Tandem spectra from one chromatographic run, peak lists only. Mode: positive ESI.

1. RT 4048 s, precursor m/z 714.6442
412.3740 : 47; 413.3688 : 41; 439.4170 : 318; 440.4146 : 1000; 441.4171 : 966; 467.4656 : 201; 468.4570 : 688; 469.4767 : 682; 495.5129 : 63; 496.4864 : 178; 497.4927 : 300; 523.5812 : 137; 524.5676 : 556; 525.5294 : 915; 526.3613 : 26; 551.5176 : 76; 552.5389 : 279; 553.5679 : 524; 654.4949 : 33; 655.5559 : 41; 696.0780 : 34; 696.7209 : 66; 697.5472 : 27

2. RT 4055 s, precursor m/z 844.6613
183.9993 : 1000; 264.7452 : 162; 284.9247 : 113; 381.0418 : 133; 395.0565 : 354; 397.1454 : 181; 520.5289 : 129; 535.1686 : 134; 559.6663 : 210; 580.5791 : 148; 589.5087 : 213; 593.5184 : 941; 611.4675 : 307; 633.3706 : 438; 649.4594 : 327; 663.5270 : 159; 673.6365 : 113; 684.6143 : 113; 701.8479 : 278; 705.4493 : 267; 718.8789 : 165; 720.6678 : 511; 721.7793 : 245; 725.4037 : 220; 768.7771 : 202; 807.1921 : 200; 826.7668 : 722; 833.5220 : 107

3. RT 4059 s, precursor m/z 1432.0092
577.6497 : 124; 578.4668 : 657; 579.6989 : 342; 580.6348 : 138; 581.7987 : 148; 682.5463 : 132; 836.4683 : 179; 852.7018 : 220; 853.4962 : 1000; 854.5510 : 385; 855.6594 : 208; 1017.8401 : 125; 1179.9170 : 136; 1202.3297 : 151; 1280.2113 : 140; 1314.1780 : 184; 1327.5486 : 135; 1343.6559 : 139; 1351.4780 : 182; 1369.3076 : 132; 1371.1848 : 373; 1372.0569 : 148; 1385.6453 : 151; 1386.3351 : 144; 1395.6254 : 134; 1400.1353 : 137; 1401.6462 : 176; 1414.3921 : 500

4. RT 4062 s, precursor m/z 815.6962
184.0094 : 1000; 185.0279 : 35; 287.2589 : 21; 288.1685 : 28; 364.1508 : 46; 365.3169 : 27; 390.2745 : 38; 392.3063 : 103; 420.3997 : 24; 423.4428 : 74; 424.4629 : 69; 452.4446 : 41; 468.4902 : 48; 476.4167 : 82; 477.5147 : 173; 493.3763 : 111; 494.4660 : 153; 515.4467 : 28; 516.6625 : 35; 548.5200 : 22; 557.7006 : 23; 559.6673 : 33; 626.6222 : 46; 755.2273 : 22; 756.6165 : 28; 772.7032 : 24; 797.7360 : 439; 798.7721 : 301

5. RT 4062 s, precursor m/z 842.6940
184.0546 : 1000; 384.6758 : 93; 512.5321 : 55; 568.5701 : 155; 572.5694 : 121; 573.4743 : 113; 586.5905 : 151; 602.6335 : 148; 604.3604 : 88; 624.4715 : 79; 696.5835 : 154; 718.7362 : 136; 719.9205 : 122; 727.6931 : 56; 744.2285 : 110; 747.5544 : 131; 785.1487 : 160; 787.5565 : 148; 796.5845 : 48; 798.7645 : 56; 806.7747 : 60; 807.9503 : 186; 814.8499 : 64; 824.2289 : 220; 824.9331 : 623; 825.5739 : 136; 826.1929 : 149; 833.3572 : 191

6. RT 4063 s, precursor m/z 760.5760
184.0241 : 1000; 343.0200 : 26; 370.6719 : 22; 496.9475 : 28; 502.6991 : 25; 503.5989 : 22; 505.3081 : 27; 509.3066 : 23; 530.6747 : 24; 560.6927 : 38; 565.3750 : 46; 579.4366 : 20; 601.4894 : 21; 702.7909 : 28; 742.1122 : 114; 743.8901 : 28

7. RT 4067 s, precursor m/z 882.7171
183.9989 : 1000; 185.0757 : 119; 231.2466 : 43; 285.2368 : 75; 478.4692 : 44; 508.0924 : 56; 511.7824 : 58; 528.2599 : 45; 548.9689 : 42; 558.2518 : 74; 590.5176 : 48; 598.6356 : 95; 600.9321 : 48; 601.6743 : 89; 624.4417 : 44; 625.7526 : 139; 653.5546 : 71; 661.8688 : 52; 699.5829 : 62; 719.9242 : 69; 741.7089 : 57; 793.9913 : 59; 822.6049 : 179; 823.6415 : 400; 824.8148 : 65; 839.7017 : 200; 865.0604 : 233; 866.2201 : 79

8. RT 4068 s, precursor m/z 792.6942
184.0921 : 58; 489.4848 : 24; 491.5475 : 120; 492.4692 : 373; 493.4318 : 616; 494.4473 : 314; 495.5162 : 348; 519.5622 : 31; 520.4879 : 115; 521.5363 : 113; 535.5802 : 24; 547.5862 : 35; 549.4814 : 28; 573.5841 : 27; 574.6121 : 60; 575.5322 : 130; 601.5703 : 46; 602.5920 : 461; 603.5758 : 840; 604.6219 : 34; 607.6528 : 49; 612.6912 : 25; 646.7634 : 46; 668.5974 : 86; 733.5040 : 66; 757.7959 : 116; 774.8494 : 82; 775.6989 : 1000

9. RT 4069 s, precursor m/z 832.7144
184.1120 : 1000; 185.1315 : 306; 186.0845 : 239; 324.1592 : 105; 369.4039 : 177; 430.4329 : 60; 448.4466 : 73; 450.8731 : 61; 464.4117 : 141; 522.3230 : 145; 575.6138 : 291; 576.7177 : 84; 578.3466 : 66; 579.3936 : 108; 580.4990 : 138; 604.6046 : 153; 646.4907 : 61; 663.3732 : 96; 690.0320 : 108; 691.8186 : 558; 693.3452 : 54; 745.4159 : 234; 773.6827 : 322; 774.6934 : 129; 776.4884 : 60; 804.4799 : 51; 814.7816 : 496; 815.8768 : 104

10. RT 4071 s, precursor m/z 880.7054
184.0224 : 1000; 592.5275 : 37; 614.5241 : 77; 697.6682 : 80; 739.8268 : 132; 819.6047 : 29; 820.7018 : 289; 821.6821 : 496; 837.6661 : 322; 862.7971 : 49

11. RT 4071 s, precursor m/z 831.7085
184.1041 : 1000; 185.0322 : 458; 270.9526 : 137; 311.0923 : 83; 463.2961 : 171; 503.5262 : 65; 521.1895 : 68; 537.6265 : 63; 559.6577 : 108; 575.4972 : 388; 576.5238 : 115; 577.3705 : 69; 578.4061 : 104; 579.4690 : 399; 590.7695 : 78; 619.4075 : 116; 620.4436 : 69; 621.4956 : 113; 625.6921 : 93; 648.6085 : 110; 653.4523 : 84; 663.5300 : 143; 690.6399 : 138; 707.6616 : 91; 772.7825 : 199; 797.0507 : 147; 797.7395 : 82; 813.8676 : 298

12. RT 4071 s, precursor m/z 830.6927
184.0309 : 1000; 185.0960 : 78; 186.1691 : 69; 327.1257 : 22; 518.4293 : 37; 547.6074 : 26; 570.4312 : 28; 574.2283 : 68; 578.5618 : 48; 653.2454 : 40; 689.7592 : 114; 690.3945 : 27; 771.3047 : 52; 775.4196 : 21; 794.0792 : 54; 803.3472 : 51; 812.0260 : 50; 812.7933 : 90

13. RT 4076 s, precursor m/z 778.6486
124.9986 : 30; 184.0712 : 1000; 185.0747 : 237; 186.0755 : 105; 654.6080 : 55

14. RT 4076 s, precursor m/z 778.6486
184.0878 : 564; 185.2133 : 93; 186.0490 : 43; 245.1595 : 39; 385.1498 : 121; 387.3012 : 134; 420.4409 : 84; 479.4890 : 145; 493.6918 : 105; 496.5416 : 64; 509.5642 : 54; 510.4419 : 43; 519.6334 : 81; 522.7030 : 62; 540.6528 : 133; 547.5522 : 45; 561.4888 : 67; 593.6683 : 86; 654.7961 : 1000; 655.7769 : 55; 718.3159 : 101; 720.5916 : 53; 738.4625 : 47; 743.7025 : 114; 755.9474 : 105; 760.5240 : 518; 761.1741 : 250; 766.6349 : 145

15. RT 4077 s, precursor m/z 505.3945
263.3033 : 136; 265.1019 : 120; 299.2602 : 110; 343.3472 : 114; 346.2016 : 196; 365.2760 : 117; 397.3008 : 404; 399.4325 : 135; 407.3786 : 191; 409.2090 : 171; 413.2408 : 195; 418.6935 : 242; 441.2715 : 284; 447.4234 : 171; 449.8406 : 365; 469.1636 : 259; 487.4841 : 1000; 488.4586 : 251

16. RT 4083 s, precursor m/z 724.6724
313.2443 : 623; 339.2880 : 87; 341.3708 : 25; 361.2292 : 243; 364.2498 : 749; 425.4577 : 125; 439.5129 : 23; 451.4150 : 729; 563.6382 : 20; 583.5671 : 27; 627.6702 : 61; 665.5325 : 25; 666.6512 : 83; 681.5591 : 205; 682.7128 : 64; 688.7755 : 31; 689.6884 : 1000; 690.5486 : 20; 706.6873 : 740; 707.7485 : 731; 708.4932 : 26

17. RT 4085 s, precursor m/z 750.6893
184.0712 : 1000; 185.0748 : 228; 186.0755 : 115; 361.2696 : 80; 364.2582 : 25; 387.2851 : 116; 390.2729 : 23

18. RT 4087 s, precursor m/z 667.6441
240.2176 : 22; 311.2991 : 45; 312.2774 : 36; 313.2657 : 143; 314.2730 : 217; 315.2754 : 114; 647.7201 : 21; 649.6700 : 1000; 650.5210 : 36; 667.6510 : 40

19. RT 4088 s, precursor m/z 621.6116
113.0830 : 166; 137.1194 : 52; 141.1643 : 290; 155.1971 : 417; 169.1607 : 439; 179.1898 : 123; 183.1909 : 269; 197.2208 : 380; 211.1787 : 368; 225.2285 : 395; 239.1998 : 604; 249.2295 : 68; 253.3034 : 508; 263.2265 : 86; 267.2976 : 84; 281.2247 : 648; 323.3837 : 52; 351.2759 : 52; 353.4207 : 304; 365.4359 : 1000; 381.3623 : 200; 561.8663 : 65; 565.4474 : 72; 575.6130 : 54; 603.6703 : 245; 604.4729 : 144; 612.9850 : 109; 613.7291 : 51

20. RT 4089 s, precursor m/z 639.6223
169.1466 : 89; 241.0184 : 51; 267.1538 : 67; 284.2709 : 406; 312.3055 : 531; 340.2483 : 69; 355.2595 : 103; 356.3564 : 70; 357.2332 : 61; 397.4905 : 74; 428.4424 : 88; 429.4290 : 64; 451.3991 : 73; 509.6880 : 53; 543.6867 : 69; 544.2931 : 60; 565.2289 : 93; 579.6669 : 91; 580.5087 : 127; 583.0847 : 271; 595.5287 : 78; 603.8300 : 134; 607.4189 : 57; 609.3550 : 57; 611.5291 : 63; 621.6364 : 1000; 622.4230 : 328; 623.4671 : 98

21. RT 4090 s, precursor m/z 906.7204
184.0579 : 1000; 283.2324 : 161; 284.2944 : 28; 304.1950 : 30; 309.3490 : 49; 310.3482 : 30; 315.2346 : 28; 369.3203 : 52; 429.2840 : 34; 488.2703 : 27; 520.6166 : 40; 592.6532 : 74; 620.4346 : 35; 624.6748 : 63; 631.7531 : 38; 634.8298 : 27; 650.6484 : 55; 678.6501 : 30; 717.7972 : 29; 723.7959 : 78; 765.8159 : 165; 819.6803 : 59; 845.6443 : 56; 846.7892 : 387; 847.7150 : 812; 863.7764 : 195; 887.9359 : 155; 889.0271 : 88

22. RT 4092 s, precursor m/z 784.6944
184.1247 : 379; 236.2417 : 107; 348.6713 : 125; 438.0332 : 159; 463.2674 : 155; 488.4242 : 377; 489.3470 : 125; 501.4119 : 780; 502.6046 : 1000; 503.4496 : 153; 504.8560 : 136; 521.2433 : 119; 527.9448 : 117; 575.5183 : 148; 576.4855 : 114; 601.5312 : 207; 611.7291 : 177; 612.4639 : 140; 626.6216 : 409; 627.6949 : 173; 661.9194 : 108; 714.8827 : 111; 725.7430 : 190; 726.9733 : 161; 761.2183 : 116; 766.5659 : 382; 769.1271 : 220; 782.3192 : 175

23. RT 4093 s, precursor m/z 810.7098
120.9652 : 50; 123.0992 : 20; 140.1384 : 23; 146.9801 : 196; 173.1843 : 20; 181.0171 : 22; 184.0710 : 1000; 193.9407 : 23; 207.9958 : 175; 235.7753 : 20; 264.2656 : 87; 271.1122 : 22; 366.9213 : 21; 422.6784 : 20; 605.5292 : 30; 627.5224 : 83; 751.5195 : 32

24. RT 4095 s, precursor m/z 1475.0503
469.2794 : 188; 598.6066 : 157; 599.4714 : 258; 600.5695 : 219; 602.7828 : 214; 604.6576 : 150; 717.9138 : 180; 741.4171 : 230; 849.6406 : 225; 855.4227 : 176; 871.5031 : 450; 872.4109 : 661; 873.5364 : 1000; 874.6746 : 298; 876.5657 : 155; 880.8508 : 248; 881.5786 : 880; 882.3883 : 293; 897.7452 : 158; 899.5823 : 459; 900.6410 : 740; 1117.1993 : 201; 1175.9498 : 197; 1197.2548 : 162; 1363.1504 : 198; 1412.4443 : 160; 1415.1862 : 422; 1427.3219 : 184

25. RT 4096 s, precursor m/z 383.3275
95.1340 : 105; 133.1072 : 78; 143.0175 : 51; 157.1303 : 152; 159.1351 : 59; 163.1496 : 41; 189.1269 : 34; 191.2394 : 32; 194.2243 : 55; 197.2283 : 57; 199.1482 : 71; 215.2470 : 22; 243.2636 : 46; 253.2808 : 49; 257.2226 : 37; 271.2850 : 104; 283.1905 : 56; 284.3506 : 38; 285.7038 : 37; 290.1973 : 79; 297.2126 : 64; 323.1575 : 62; 327.1172 : 888; 328.0909 : 151; 339.1740 : 26; 355.2394 : 46; 365.4019 : 1000

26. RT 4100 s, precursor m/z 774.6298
184.0363 : 1000; 193.2190 : 90; 290.2571 : 70; 331.1074 : 57; 394.4160 : 88; 426.4680 : 93; 475.8263 : 81; 489.7908 : 49; 492.2610 : 167; 517.6194 : 172; 521.0509 : 42; 522.4294 : 317; 528.8137 : 44; 546.5828 : 108; 574.7950 : 72; 578.4445 : 37; 604.9951 : 40; 650.5558 : 94; 651.3432 : 65; 676.6449 : 196; 714.7885 : 92; 717.3582 : 84; 731.9102 : 125; 738.8866 : 184; 739.8378 : 92; 756.8777 : 169; 758.9393 : 55

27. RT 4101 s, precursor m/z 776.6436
183.9749 : 1000; 185.0941 : 61; 186.0315 : 23; 229.8113 : 29; 255.2677 : 24; 286.2039 : 24; 340.2559 : 23; 352.8547 : 20; 368.2776 : 21; 385.1801 : 20; 392.2567 : 50; 424.3774 : 21; 494.3993 : 20; 498.4425 : 21; 520.5997 : 32; 550.5424 : 26; 587.4145 : 28; 591.7311 : 89; 603.7037 : 34; 604.6351 : 27; 608.5255 : 35; 652.7893 : 49; 667.1954 : 28; 733.5850 : 40; 758.6285 : 48; 759.2501 : 31

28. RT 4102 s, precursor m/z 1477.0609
575.3926 : 31; 599.4968 : 57; 600.7081 : 32; 601.6218 : 389; 602.5700 : 269; 603.4572 : 125; 604.3920 : 59; 613.5344 : 23; 741.6045 : 25; 850.5095 : 46; 855.5753 : 30; 857.2366 : 68; 858.4482 : 36; 873.5505 : 210; 874.5292 : 146; 875.4844 : 1000; 876.6212 : 745; 877.6172 : 156; 878.7058 : 124; 881.4504 : 59; 882.6158 : 54; 883.6840 : 38; 899.5393 : 136; 900.6194 : 66; 901.3708 : 34; 902.5840 : 27; 1458.1577 : 26; 1459.3425 : 130

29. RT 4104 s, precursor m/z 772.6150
184.0270 : 917; 185.0187 : 102; 264.2516 : 247; 280.3513 : 241; 418.4822 : 98; 488.3752 : 217; 489.5112 : 198; 490.1963 : 445; 502.4137 : 99; 503.1945 : 239; 516.4371 : 530; 521.2782 : 293; 530.5059 : 109; 566.4652 : 143; 575.7614 : 134; 578.8156 : 256; 599.3817 : 108; 600.7363 : 397; 625.7496 : 105; 639.3954 : 154; 712.6320 : 177; 713.5659 : 451; 714.8998 : 162; 740.2533 : 239; 753.3623 : 204; 755.0294 : 1000; 760.4530 : 272; 763.6036 : 217

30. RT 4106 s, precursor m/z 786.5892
179.1367 : 151; 179.9088 : 150; 184.0220 : 743; 264.2961 : 63; 266.2641 : 460; 311.3521 : 126; 320.8617 : 70; 474.5526 : 95; 504.5378 : 1000; 522.7223 : 73; 533.4728 : 350; 534.4167 : 617; 551.5157 : 223; 572.2101 : 100; 586.4738 : 84; 592.2706 : 162; 636.5436 : 63; 663.6543 : 370; 667.5948 : 105; 702.6938 : 130; 714.1908 : 153; 715.5631 : 70; 727.6113 : 223; 744.9503 : 300; 761.2284 : 63; 768.8800 : 256; 770.1208 : 356; 773.2244 : 76

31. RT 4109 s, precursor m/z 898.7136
184.0713 : 1000; 489.2269 : 149; 490.5237 : 177; 492.4156 : 282; 520.5562 : 291; 569.5439 : 259; 570.5585 : 531; 591.7338 : 148; 596.5120 : 184; 599.5936 : 160; 600.4555 : 149; 613.5337 : 258; 615.7168 : 189; 617.4894 : 470; 618.5989 : 410; 619.5253 : 279; 621.5801 : 150; 641.8888 : 258; 642.6205 : 182; 643.5452 : 351; 644.6321 : 201; 669.6478 : 442; 670.6130 : 165; 800.9028 : 175; 839.4758 : 627; 880.0579 : 305; 880.9082 : 656; 881.8586 : 310

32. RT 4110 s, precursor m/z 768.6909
95.0847 : 32; 135.1158 : 22; 146.9803 : 117; 164.0067 : 26; 184.0712 : 1000; 467.4051 : 60; 468.4079 : 176; 469.4100 : 153; 493.4179 : 34; 494.4247 : 88; 495.4258 : 89; 496.4369 : 50; 497.4400 : 34; 522.4540 : 85; 523.4559 : 118; 550.4824 : 56; 551.4885 : 76; 563.5325 : 129; 578.5149 : 72; 579.5189 : 131; 585.5142 : 57; 709.5058 : 321

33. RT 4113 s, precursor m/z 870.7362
184.0316 : 1000; 186.0039 : 137; 425.4765 : 338; 451.3535 : 123; 464.3690 : 141; 490.4036 : 131; 503.0774 : 217; 522.4451 : 132; 538.7246 : 154; 551.5424 : 193; 575.7236 : 217; 601.6339 : 110; 602.7572 : 114; 606.6161 : 190; 613.6763 : 151; 615.6162 : 288; 631.5526 : 158; 680.7654 : 136; 746.6439 : 477; 810.7780 : 141; 811.7987 : 338; 827.6803 : 200; 835.6387 : 202; 840.7510 : 302; 851.6455 : 267; 852.9353 : 381; 853.7487 : 375; 858.2257 : 160

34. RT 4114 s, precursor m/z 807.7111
115.0809 : 44; 146.9801 : 398; 171.8925 : 44; 184.0710 : 1000; 230.0931 : 70; 288.1003 : 45; 340.3011 : 48; 355.9484 : 51; 403.0618 : 48; 570.1990 : 54; 603.5248 : 96; 625.5102 : 236; 633.2890 : 55; 790.5241 : 64

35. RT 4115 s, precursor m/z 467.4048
95.0071 : 33; 97.0280 : 26; 109.0250 : 177; 111.1422 : 35; 123.0401 : 169; 125.1313 : 44; 137.0191 : 244; 139.1290 : 30; 151.1028 : 56; 155.0361 : 862; 165.1194 : 42; 183.0630 : 176; 211.1325 : 175; 221.1634 : 121; 229.1362 : 34; 239.1519 : 1000; 240.1263 : 26; 267.1361 : 20

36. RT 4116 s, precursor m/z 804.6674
184.0014 : 1000; 207.2266 : 67; 303.3042 : 98; 356.9683 : 208; 492.9679 : 122; 520.4606 : 163; 521.5901 : 136; 522.6183 : 215; 548.5500 : 238; 553.3129 : 150; 555.5201 : 194; 575.8337 : 165; 604.8228 : 162; 608.3525 : 226; 610.7358 : 79; 614.6527 : 108; 615.5840 : 488; 623.5082 : 186; 632.5229 : 154; 679.5934 : 92; 680.7651 : 171; 744.9346 : 218; 745.5596 : 76; 747.4233 : 78; 754.8887 : 410; 775.0841 : 318; 786.6340 : 594; 787.7572 : 138

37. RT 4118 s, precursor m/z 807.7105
185.0671 : 66; 238.2686 : 29; 318.1081 : 16; 505.5967 : 51; 552.6483 : 40; 615.2816 : 73; 619.4157 : 116; 624.1207 : 145; 624.8444 : 78; 709.7091 : 85; 718.5399 : 145; 745.9603 : 100; 747.6307 : 68; 749.6178 : 103; 764.4224 : 81; 774.9001 : 40; 788.9786 : 129; 789.6975 : 352; 790.5199 : 117; 807.7020 : 1000

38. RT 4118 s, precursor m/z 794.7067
184.0543 : 59; 466.5078 : 30; 493.4903 : 362; 494.4922 : 1000; 495.4868 : 961; 496.5313 : 28; 497.4296 : 28; 520.5421 : 20; 521.4925 : 118; 522.4989 : 265; 523.5273 : 307; 548.6253 : 60; 549.5978 : 134; 550.6458 : 43; 551.5740 : 53; 575.6428 : 36; 576.6116 : 178; 577.6421 : 250; 603.6519 : 88; 604.5839 : 360; 605.5894 : 717; 735.5723 : 151; 759.8240 : 27; 776.7809 : 30; 777.7551 : 606

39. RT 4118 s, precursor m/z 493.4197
109.1256 : 45; 111.0829 : 23; 121.1070 : 84; 123.1475 : 21; 135.0678 : 54; 137.0577 : 50; 149.1093 : 78; 151.0257 : 72; 155.0404 : 505; 163.0894 : 25; 165.1480 : 64; 177.1839 : 24; 183.1734 : 96; 209.1602 : 42; 219.2460 : 42; 229.1568 : 97; 237.2023 : 253; 247.1730 : 225; 265.2069 : 1000; 285.3192 : 22; 293.3124 : 64; 303.2703 : 23; 303.9869 : 22; 321.3586 : 151; 419.4254 : 104; 437.3562 : 84; 475.2851 : 22

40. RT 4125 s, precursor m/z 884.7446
184.0630 : 1000; 184.9998 : 467; 322.3150 : 293; 323.3362 : 467; 456.7054 : 230; 462.2541 : 364; 497.5238 : 264; 549.2927 : 291; 575.8389 : 417; 577.6659 : 260; 585.4210 : 569; 589.5674 : 471; 602.4530 : 511; 603.5128 : 405; 629.7894 : 775; 631.5244 : 691; 636.4983 : 241; 657.8494 : 398; 700.5183 : 304; 787.6104 : 261; 815.7827 : 383; 824.4459 : 238; 825.2072 : 356; 837.9513 : 295; 840.5237 : 232; 856.3639 : 400; 865.8105 : 648; 867.2936 : 891

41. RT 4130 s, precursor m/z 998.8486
313.2615 : 214; 427.3546 : 172; 537.6174 : 1000; 554.1276 : 50; 555.5923 : 387; 563.6592 : 161; 574.6857 : 26; 581.7377 : 45; 716.5867 : 66; 739.6881 : 80; 740.7938 : 32; 742.6097 : 34; 743.9406 : 55; 745.5137 : 31; 747.3916 : 32; 798.5753 : 33; 799.5430 : 31; 910.2216 : 43; 923.9647 : 28; 938.9266 : 40; 940.9810 : 45; 945.8558 : 39; 963.0896 : 35; 963.9485 : 122; 980.2015 : 52; 981.1168 : 277; 981.9603 : 55; 990.8430 : 25

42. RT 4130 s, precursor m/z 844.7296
95.0846 : 46; 109.1001 : 40; 121.0998 : 30; 123.1156 : 30; 124.9985 : 27; 135.1153 : 29; 184.0711 : 1000; 185.0747 : 60; 237.2184 : 38; 263.2335 : 23; 545.4496 : 43; 547.4651 : 126; 573.4810 : 167; 575.4968 : 26; 601.5120 : 33

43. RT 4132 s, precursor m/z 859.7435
124.9983 : 26; 184.0709 : 1000; 185.0744 : 212; 186.0751 : 167; 187.0786 : 25

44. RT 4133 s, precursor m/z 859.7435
183.9961 : 414; 185.0276 : 91; 186.0921 : 123; 463.3840 : 37; 474.4288 : 67; 549.4960 : 46; 561.6025 : 53; 574.5698 : 31; 575.7466 : 35; 602.6003 : 31; 603.5524 : 49; 604.6124 : 72; 607.3408 : 52; 608.2819 : 31; 653.7654 : 42; 675.7930 : 229; 679.1476 : 30; 717.7797 : 67; 718.8555 : 103; 719.8118 : 1000; 799.9443 : 44; 800.7427 : 41; 801.7958 : 44; 802.7684 : 45; 817.9788 : 32; 824.9910 : 32; 842.7249 : 208; 843.7855 : 409

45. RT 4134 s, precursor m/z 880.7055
183.9981 : 463; 535.6245 : 20; 594.4635 : 31; 697.6537 : 30; 739.7164 : 36; 819.6066 : 29; 820.6304 : 303; 821.6899 : 1000; 837.7098 : 74; 862.2766 : 22; 862.9713 : 25

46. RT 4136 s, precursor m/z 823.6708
184.0576 : 61; 513.5370 : 70; 515.5342 : 49; 519.4855 : 54; 521.5417 : 91; 523.5927 : 43; 524.6216 : 82; 541.4625 : 927; 542.3737 : 34; 543.4316 : 1000; 545.4803 : 94; 547.6199 : 100; 549.6008 : 31; 567.4903 : 311; 569.4725 : 900; 571.6042 : 142; 573.6923 : 38; 575.6772 : 36; 577.6110 : 34; 595.5244 : 675; 597.5254 : 277; 601.4546 : 64; 623.5499 : 918; 625.6241 : 57; 651.6417 : 178; 764.6398 : 247; 805.6561 : 50; 806.8412 : 47

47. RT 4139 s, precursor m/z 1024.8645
313.2852 : 125; 339.3114 : 115; 387.9794 : 98; 389.1462 : 79; 409.2551 : 51; 427.3091 : 180; 504.4695 : 56; 563.6632 : 1000; 577.5811 : 65; 581.5908 : 312; 630.6794 : 107; 765.7567 : 58; 769.6293 : 72; 878.8650 : 166; 964.7617 : 188; 965.8230 : 80; 966.8352 : 73; 977.9700 : 47; 978.7987 : 106; 981.5245 : 105; 988.2100 : 49; 989.8602 : 168; 992.6459 : 54; 998.2189 : 65; 1003.7234 : 77; 1005.9696 : 191; 1006.9836 : 396; 1008.1283 : 73

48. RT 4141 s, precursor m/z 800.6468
183.9999 : 845; 227.1209 : 71; 295.0628 : 119; 296.2571 : 108; 488.3061 : 43; 518.5032 : 51; 530.8627 : 63; 532.8636 : 95; 534.7185 : 88; 544.5623 : 39; 547.6340 : 196; 548.4088 : 1000; 564.3674 : 68; 573.3682 : 43; 576.6396 : 58; 592.6160 : 69; 618.7803 : 95; 665.2521 : 68; 700.9237 : 74; 740.7753 : 45; 741.6370 : 144; 742.8350 : 55; 783.0109 : 169; 783.9611 : 154; 785.1260 : 48; 785.7516 : 58; 792.0439 : 74; 797.2157 : 69

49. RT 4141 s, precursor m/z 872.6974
184.0070 : 1000; 439.3525 : 76; 449.3531 : 114; 525.7106 : 113; 538.5710 : 120; 571.6830 : 178; 573.4708 : 171; 574.5762 : 187; 575.7705 : 190; 591.3444 : 81; 599.6104 : 290; 600.6843 : 229; 601.6036 : 286; 602.7985 : 132; 605.5896 : 79; 615.6505 : 159; 616.7563 : 84; 617.6384 : 209; 645.7273 : 170; 648.5345 : 89; 751.9479 : 75; 798.9668 : 82; 813.7382 : 144; 853.0807 : 98; 854.0225 : 90; 854.8008 : 84; 855.8861 : 743; 857.0190 : 169

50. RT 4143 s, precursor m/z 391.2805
113.1277 : 348; 124.8529 : 80; 149.0635 : 365; 178.2306 : 262; 181.1339 : 109; 189.2177 : 108; 195.0486 : 509; 218.1194 : 259; 241.2376 : 154; 265.1231 : 252; 279.0766 : 655; 285.2792 : 166; 293.3371 : 114; 294.2881 : 286; 306.0172 : 46; 327.2233 : 178; 331.6998 : 157; 335.3924 : 149; 345.3777 : 128; 348.9824 : 371; 373.4129 : 1000; 378.2741 : 74

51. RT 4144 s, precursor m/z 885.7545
184.1174 : 261; 309.3662 : 272; 323.3361 : 710; 405.4442 : 261; 548.3362 : 479; 576.7113 : 241; 585.7059 : 839; 602.5095 : 800; 603.8181 : 714; 604.6087 : 735; 605.4941 : 844; 613.6285 : 250; 629.9131 : 1000; 630.6486 : 976; 632.6199 : 253; 657.7186 : 294; 666.5443 : 280; 690.6830 : 306; 733.4988 : 292; 823.6868 : 458; 827.4561 : 476; 829.0656 : 701; 849.6973 : 318; 861.0808 : 264; 867.7892 : 436; 869.1113 : 535; 870.0895 : 304; 882.0638 : 278

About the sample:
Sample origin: Homo sapiens
Acquired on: LTQ Orbitrap Velos
Strain: Calu-3
Time: 12 h
Method: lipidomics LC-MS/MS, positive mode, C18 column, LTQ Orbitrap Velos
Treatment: pandemic H1N1 influenza virus (Cal04)
Extract: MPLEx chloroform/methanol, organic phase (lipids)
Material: cultured lung cells, lipid extract
Project: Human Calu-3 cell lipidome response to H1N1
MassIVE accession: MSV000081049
